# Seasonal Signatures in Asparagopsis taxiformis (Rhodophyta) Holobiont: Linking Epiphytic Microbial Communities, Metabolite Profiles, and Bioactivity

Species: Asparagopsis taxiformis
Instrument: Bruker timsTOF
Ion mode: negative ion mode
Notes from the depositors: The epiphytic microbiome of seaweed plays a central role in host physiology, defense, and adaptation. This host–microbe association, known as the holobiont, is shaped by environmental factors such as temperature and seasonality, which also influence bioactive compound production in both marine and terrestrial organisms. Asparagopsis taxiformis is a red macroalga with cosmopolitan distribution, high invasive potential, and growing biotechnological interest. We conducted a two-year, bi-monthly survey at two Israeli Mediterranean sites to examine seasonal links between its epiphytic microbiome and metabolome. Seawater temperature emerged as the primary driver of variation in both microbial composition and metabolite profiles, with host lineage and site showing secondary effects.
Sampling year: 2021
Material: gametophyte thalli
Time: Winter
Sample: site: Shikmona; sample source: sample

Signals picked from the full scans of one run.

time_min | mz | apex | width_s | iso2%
14.52 | 130.9444 | 1.8e3 | 35 | -
14.52 | 605.4792 | 1.4e3 | 22 | -
14.53 | 815.5880 | 2.1e3 | 36 | -
14.53 | 476.2758 | 1.9e3 | 18 | -
14.53 | 447.2373 | 1.2e3 | 11 | -
14.55 | 703.5965 | 2.2e3 | 30 | -
14.55 | 200.8925 | 1.5e3 | 20 | -
14.55 | 716.5962 | 1.3e3 | 6 | -
14.55 | 261.0599 | 1.1e3 | 5 | -
14.57 | 666.2390 | 1.9e3 | 21 | -
14.57 | 643.5759 | 1.3e3 | 4 | -
14.57 | 719.3180 | 1.2e3 | 13 | -
14.59 | 521.2195 | 1.3e3 | 10 | -
14.60 | 465.2242 | 2.1e3 | 34 | -
14.60 | 221.0672 | 2.1e3 | 54 | -
14.60 | 240.0790 | 1.6e3 | 39 | -
14.60 | 496.2824 | 1.5e3 | 18 | -
14.62 | 238.9123 | 2.1e3 | 21 | -
14.62 | 791.5442 | 1.3e3 | 8 | -
14.64 | 640.3031 | 1.6e3 | 22 | -
14.64 | 681.5508 | 1.2e3 | 8 | -
14.68 | 156.9554 | 1.5e3 | 12 | -
14.71 | 188.9055 | 1.3e3 | 17 | -
